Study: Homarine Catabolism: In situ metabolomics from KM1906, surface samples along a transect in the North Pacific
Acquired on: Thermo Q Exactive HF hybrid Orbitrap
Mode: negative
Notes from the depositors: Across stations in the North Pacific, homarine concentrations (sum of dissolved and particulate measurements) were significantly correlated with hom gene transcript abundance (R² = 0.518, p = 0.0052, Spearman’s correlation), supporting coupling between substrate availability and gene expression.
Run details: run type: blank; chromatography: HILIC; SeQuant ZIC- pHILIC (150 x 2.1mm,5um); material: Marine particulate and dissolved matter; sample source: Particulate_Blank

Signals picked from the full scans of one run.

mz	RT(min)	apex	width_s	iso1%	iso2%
101.060	6.61	3.0e5	247	-	-
212.235	6.61	1.3e5	8	-	-
82.029	6.61	1.0e5	10	-	-
184.937	6.61	5.4e4	11	-	-
326.188	6.61	4.4e4	6	-	-
288.909	6.62	9.2e4	36	-	-
137.035	6.62	7.1e4	7	-	-
157.086	6.62	6.6e4	11	-	-
173.081	6.64	6.3e4	33	-	-
122.071	6.65	5.8e4	20	-	-
134.972	6.67	7.7e4	34	-	-
227.063	6.69	9.3e4	16	-	-
117.928	6.69	7.2e4	10	-	-
198.954	6.69	6.9e4	37	-	-
337.330	6.69	4.9e4	15	-	-
310.902	6.70	2.3e5	62	-	-
238.127	6.70	8.9e4	166	-	-
292.892	6.72	2.1e5	49	-	-
95.975	6.72	1.9e5	122	-	-
195.082	6.72	8.6e4	38	-	-
121.075	6.72	7.7e4	7	-	-
174.961	6.72	6.6e4	14	-	-
137.986	6.72	6.4e4	17	-	-
215.092	6.73	6.8e4	48	-	-
82.960	6.73	4.4e4	17	-	-
185.154	6.76	6.7e4	20	-	-
283.630	6.76	6.2e4	90	-	-
201.112	6.76	5.6e4	18	-	-
114.935	6.78	1.7e5	11	-	-
265.148	6.78	8.1e4	44	-	-
293.891	6.78	5.9e4	11	-	-
103.039	6.78	5.1e4	18	-	-
121.051	6.78	4.2e4	9	-	-
123.901	6.79	8.5e4	58	-	-
78.918	6.81	6.6e4	20	-	-
130.086	6.81	5.5e4	16	-	-
312.899	6.81	4.6e4	6	-	-
87.007	6.84	9.1e4	6	-	-
61.017	6.85	1.4e5	30	-	-
79.956	6.85	8.1e4	41	-	-
61.017	6.87	3.0e5	10	-	-
194.939	6.87	1.2e5	41	-	-
94.931	6.87	7.2e4	7	-	-
135.035	6.87	6.8e4	31	-	-
227.063	6.87	6.7e4	12	-	-
219.175	6.87	5.4e4	8	-	-
123.938	6.87	3.9e4	6	-	-
212.235	6.88	1.5e5	11	-	-
61.998	6.88	1.4e5	5	-	-
120.056	6.88	5.8e4	10	-	-
292.192	6.90	6.0e4	7	-	-
124.990	6.91	2.5e5	40	-	-
185.154	6.91	4.5e4	6	-	-
239.140	6.93	1.7e5	147	-	-
300.963	6.93	9.8e4	31	-	-
128.993	6.93	8.3e4	40	-	-
378.941	6.93	6.1e4	10	-	-
168.049	6.95	1.1e5	13	-	-
215.082	6.95	5.9e4	4	-	-
171.102	6.96	5.2e4	8	-	-
95.983	6.99	1.1e5	43	-	-
143.070	6.99	6.2e4	28	-	-
146.024	6.99	6.2e4	32	-	-
65.997	7.01	1.8e5	5	-	-
82.029	7.01	1.6e5	5	-	-
95.024	7.01	7.8e4	9	-	-
124.050	7.01	7.5e4	5	-	-
174.961	7.01	6.1e4	5	-	-
300.979	7.02	2.3e5	7	-	-
78.966	7.02	2.3e5	166	-	-
114.935	7.02	1.7e5	11	-	-
65.013	7.02	1.4e5	5	-	-
92.024	7.02	1.2e5	5	-	-
115.003	7.02	8.6e4	18	-	-
114.018	7.02	6.7e4	17	-	-
93.044	7.02	6.5e4	15	-	-
136.957	7.02	4.5e4	5	-	-
212.937	7.05	8.8e4	53	-	-
241.217	7.05	6.3e4	18	-	-
411.090	7.05	6.1e4	9	-	-
124.003	7.07	4.8e4	10	-	-
227.057	7.08	1.2e5	21	-	-
115.033	7.08	1.2e5	14	-	-
188.092	7.10	8.2e4	50	-	-
180.957	7.10	8.2e4	51	-	-
129.018	7.10	3.8e4	11	-	-
164.034	7.11	7.5e4	20	-	-
201.113	7.11	6.5e4	21	-	-
103.039	7.11	5.7e4	7	-	-
276.932	7.11	4.8e4	5	-	-
109.039	7.13	2.8e5	5	-	-
131.035	7.13	6.1e4	9	-	-
292.191	7.13	5.7e4	8	-	-
93.044	7.13	5.6e4	8	-	-
157.051	7.13	5.0e4	5	-	-
219.175	7.14	5.8e4	17	-	-
116.949	7.14	4.6e4	16	-	-
474.286	7.16	4.5e4	7	-	-
96.969	7.16	4.4e4	5	-	-
88.039	7.16	3.7e4	13	-	-
